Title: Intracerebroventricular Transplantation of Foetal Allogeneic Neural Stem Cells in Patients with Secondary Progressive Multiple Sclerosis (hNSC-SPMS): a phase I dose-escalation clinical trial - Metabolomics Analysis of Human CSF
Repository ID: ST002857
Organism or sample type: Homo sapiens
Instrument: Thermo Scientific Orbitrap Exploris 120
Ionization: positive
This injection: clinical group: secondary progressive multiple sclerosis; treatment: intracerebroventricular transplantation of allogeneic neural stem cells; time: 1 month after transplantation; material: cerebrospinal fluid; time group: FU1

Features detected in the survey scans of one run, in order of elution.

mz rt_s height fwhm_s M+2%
156.9906 244 7.0e5 4 -
338.3419 244 7.8e4 6 -
196.9936 244 7.2e4 5 -
100.9320 244 7.1e4 6 -
107.0199 244 3.4e5 4 -
94.0034 244 8.5e4 7 -
225.2212 244 6.8e4 4 -
129.5357 244 6.8e4 2 -
119.0295 244 2.8e5 6 -
101.0113 244 8.5e4 6 -
160.9712 244 6.8e4 5 -
249.9572 244 6.8e4 5 -
181.9957 244 1.1e5 2 -
334.0463 244 9.5e4 11 -
610.1847 244 8.8e4 7 -
101.0963 244 8.0e4 5 -
373.1048 244 7.4e4 15 -
221.9939 244 6.2e4 2 -
256.2353 244 5.8e4 5 -
299.9127 245 1.5e5 17 -
669.1751 245 1.0e5 13 -
288.8924 245 7.9e4 2 -
303.9041 245 5.5e4 3 -
113.0295 245 1.1e5 6 -
333.5475 245 1.1e5 6 -
535.1706 245 8.4e4 15 -
257.2112 245 7.3e4 4 -
98.5228 245 6.4e4 4 -
87.0918 245 6.4e4 2 -
84.0445 245 6.2e5 14 -
181.9959 245 1.3e5 5 -
92.5036 245 9.7e4 8 -
119.5173 245 9.5e4 2 -
155.9872 245 8.8e4 5 -
69.4949 245 8.6e4 1 -
190.0714 245 8.1e4 14 -
213.9462 245 7.6e4 2 -
343.2479 245 6.6e4 2 -
114.0216 245 5.2e4 2 -
138.4800 246 7.8e4 11 -
404.8165 246 7.8e4 11 -
185.9888 246 5.9e4 4 -
89.0027 246 5.7e4 3 -
112.5198 246 3.2e5 7 -
173.9886 246 1.0e5 7 -
120.0890 246 6.4e4 2 -
98.0142 246 2.5e5 1 -
201.9835 246 6.9e4 12 -
251.9346 246 5.5e4 5 -
503.1079 246 5.4e4 6 -
118.0500 247 8.0e4 2 -
160.9714 247 7.6e4 8 -
285.2060 247 7.5e4 10 -
298.2458 247 6.9e4 5 -
90.0551 247 6.5e4 5 -
98.9845 247 5.5e4 2 -
128.9509 247 1.2e5 20 -
116.9621 247 8.1e4 5 -
130.0500 247 7.8e4 5 -
157.0859 247 6.9e4 4 -
239.2007 247 5.5e4 4 -
147.9705 247 2.1e5 11 -
119.5174 247 1.0e5 4 -
168.4837 247 8.3e4 6 -
247.4678 247 7.0e4 3 -
73.0465 247 5.4e4 3 -
357.0670 247 5.3e4 2 -
98.0162 247 1.8e5 3 -
120.0256 247 7.3e4 3 -
90.5091 247 6.8e4 3 -
119.0897 247 5.9e4 6 -
122.0194 247 5.7e4 3 -
107.0199 248 2.5e5 8 -
304.8916 248 2.2e5 20 -
156.9660 248 2.2e5 30 -
197.9924 248 1.1e5 11 -
67.9959 248 1.1e5 8 -
122.9639 248 7.4e4 9 -
149.9561 248 6.4e4 4 -
114.9608 248 6.2e4 6 -
74.0601 248 5.6e4 4 -
184.9855 248 6.6e5 5 -
204.9668 248 1.1e5 18 -
128.9044 248 6.7e4 6 -
333.2909 248 5.2e4 8 -
98.5008 248 5.6e4 4 -
90.5098 248 5.5e4 4 -
166.9907 248 5.3e4 8 -
203.0855 249 1.9e5 13 -
227.9828 249 1.5e5 16 -
159.9619 249 1.0e5 15 -
217.0032 249 5.1e4 5 -
78.5003 249 1.0e5 4 -
243.1590 249 5.0e4 6 -
242.9825 249 1.9e5 15 -
297.0367 249 1.0e5 9 -
110.0088 249 7.4e4 2 -
172.9961 249 6.2e4 5 -
294.8629 249 5.9e4 12 -
503.1078 249 5.5e4 2 -
109.5155 249 5.1e4 4 -
69.4950 250 6.0e4 4 -
156.9906 250 4.3e5 1 -
561.1293 250 6.3e4 3 -
115.0173 250 5.8e4 5 -
186.9926 250 9.4e4 17 -
155.9871 250 7.2e4 2 -
169.9976 250 7.1e4 19 -
101.0117 250 8.3e4 4 -
177.9800 250 5.6e4 2 -
539.1471 250 5.3e4 4 -
200.9911 251 6.6e4 8 -
130.9665 251 5.8e5 25 -
288.8918 251 5.4e4 5 -
246.8624 251 5.1e4 4 -
102.5529 251 5.1e4 2 -
159.9648 251 1.4e5 18 -
91.0087 251 7.5e4 5 -
78.5000 251 6.3e4 5 -
143.9968 251 6.1e4 6 -
249.9572 251 5.3e4 2 -
114.0170 252 8.5e4 8 -
467.1249 252 5.9e4 1 -
98.0140 252 3.4e5 2 -
98.0161 252 1.7e5 5 -
259.5287 252 7.5e4 4 -
217.9984 252 5.9e4 5 -
120.5257 252 7.2e4 16 -
487.1096 252 5.5e4 2 -
89.0109 253 1.0e5 16 -
116.9621 253 6.3e4 12 -
181.9958 253 7.9e4 3 -
156.9906 254 3.2e5 2 -
160.9720 254 6.4e4 10 -
196.9936 254 6.1e4 18 -
113.0295 254 1.0e5 4 -
375.0952 254 5.6e4 4 -
78.5003 254 5.2e4 3 -
98.0602 254 5.1e4 10 -
119.0294 254 2.0e5 3 -
98.0161 254 1.3e5 7 -
149.9404 254 6.4e4 3 -
183.1015 254 5.9e4 1 -
73.0465 254 5.4e4 4 -
181.9957 254 7.2e4 1 -
86.0065 254 5.9e4 5 -
217.0032 254 5.2e4 8 -
162.9981 255 9.8e4 14 -
114.0172 255 8.3e4 2 -
746.1550 255 5.9e4 14 -
172.9915 255 5.7e4 8 -
118.0864 255 7.9e5 2 -
155.9872 255 5.4e4 4 -
101.0116 255 8.0e4 5 -
243.1955 255 6.5e4 8 -
120.0890 255 5.2e4 5 -
94.0033 256 6.7e4 6 -
343.2480 256 5.1e4 6 -
113.0295 257 1.0e5 1 -
138.4800 257 7.8e4 7 -
195.0876 257 5.8e4 14 -
90.5071 257 6.7e5 3 -
107.0199 257 2.5e5 5 -
115.0171 257 6.2e4 4 -
359.0286 257 5.2e4 8 -
118.0864 257 8.4e5 3 -
234.9566 257 1.1e5 24 -
539.1472 257 6.2e4 26 -
94.5460 257 5.7e4 15 -
91.0087 257 5.1e4 12 -
249.9572 257 7.3e4 6 -
89.0028 257 5.2e4 4 -
168.9987 258 5.3e4 2 -
163.9838 258 5.3e4 4 -
78.5004 258 5.8e4 5 -
115.9642 259 4.0e5 4 -
112.5198 259 1.2e5 4 -
119.0294 259 1.5e5 1 -
156.9906 260 2.8e5 10 -
160.9723 260 5.9e4 9 -
365.1936 260 5.8e4 11 -
113.0295 260 8.1e4 5 -
170.1176 260 6.7e4 14 -
115.0169 260 6.1e4 3 -
90.5070 261 5.5e5 3 -
107.0199 261 2.2e5 3 -
300.5554 261 5.7e4 14 -
181.9958 261 6.5e4 3 -
185.0808 261 7.5e4 2 -
119.0295 262 1.7e5 8 -
115.9642 262 3.4e5 4 -
171.1014 262 5.6e4 5 -
115.0170 262 5.0e4 2 -
90.5070 262 5.5e5 3 -
98.0160 262 1.3e5 2 -
68.9935 263 7.9e5 2 -
98.9844 263 5.4e4 30 -
115.0503 263 5.1e4 5 -
73.0465 264 5.9e4 4 -
430.0888 264 6.2e4 7 -
181.9958 264 6.9e4 3 -
107.0199 265 2.0e5 3 -
127.9794 265 5.2e4 2 -
99.5155 265 8.1e4 5 -
122.9640 265 5.6e4 5 -
90.5071 266 4.6e5 4 -
181.9959 266 7.2e4 5 -
357.0670 266 5.5e4 8 -
85.0285 266 5.1e4 5 -
68.9935 266 6.7e5 2 -
101.0118 267 6.8e4 6 -
239.1490 267 5.2e4 14 -
90.5070 267 4.3e5 1 -
657.2274 267 5.3e4 35 -
115.0173 267 7.2e4 8 -
90.5071 268 5.3e5 4 -
119.0295 268 1.3e5 7 -
98.0161 268 7.7e4 1 -
114.0167 268 5.5e4 3 -
68.9935 268 6.5e5 15 -
98.0161 269 1.0e5 2 -
333.5475 270 5.3e4 6 -
112.5198 271 8.3e4 9 -
113.0295 271 9.2e4 6 -
357.0673 271 5.7e4 1 -
98.0158 271 9.1e4 3 -
109.1014 271 6.0e4 18 -
584.2050 271 5.8e4 33 -
87.5056 272 5.9e4 6 -
101.0599 272 6.1e4 2 -
90.5071 273 4.2e5 5 -
99.5147 274 1.0e5 4 -
98.0161 274 9.1e4 4 -
107.0199 275 2.1e5 11 -
171.1015 275 5.3e4 10 -
119.0295 275 1.3e5 6 -
98.0162 277 8.2e4 3 -
90.5071 277 4.3e5 11 -
101.0118 278 7.8e4 9 -
370.3551 278 5.0e4 11 -
113.0295 278 7.4e4 2 -
109.5155 279 6.2e4 26 -
98.0161 280 1.1e5 2 -
181.9959 280 5.8e4 20 -
120.5257 280 5.7e4 9 -
101.0600 280 6.7e4 5 -
99.5143 281 8.7e4 4 -
98.0159 281 6.2e4 2 -
115.0173 281 5.4e4 7 -
88.0232 282 5.1e4 10 -
119.0294 283 8.5e4 1 -
111.0442 283 5.3e4 13 -
113.0295 284 7.0e4 7 -
112.5196 284 5.2e4 4 -
101.0118 284 7.2e4 10 -
88.0043 284 5.3e4 6 -
87.5057 285 5.4e4 2 -
68.9935 285 5.0e5 15 -
119.0295 286 1.0e5 4 -
98.0161 286 8.3e4 6 -
87.5055 287 6.2e4 3 -
393.0882 287 5.0e4 8 -
78.5003 288 5.7e4 5 -
171.1015 288 5.1e4 16 -
98.0161 289 7.8e4 4 -
119.0295 289 1.0e5 5 -
87.5055 290 7.6e4 5 -
239.1490 290 5.8e4 2 -
119.0295 292 1.0e5 6 -
101.0600 294 6.1e4 4 -
98.0162 295 8.4e4 5 -
87.5056 298 5.9e4 2 -
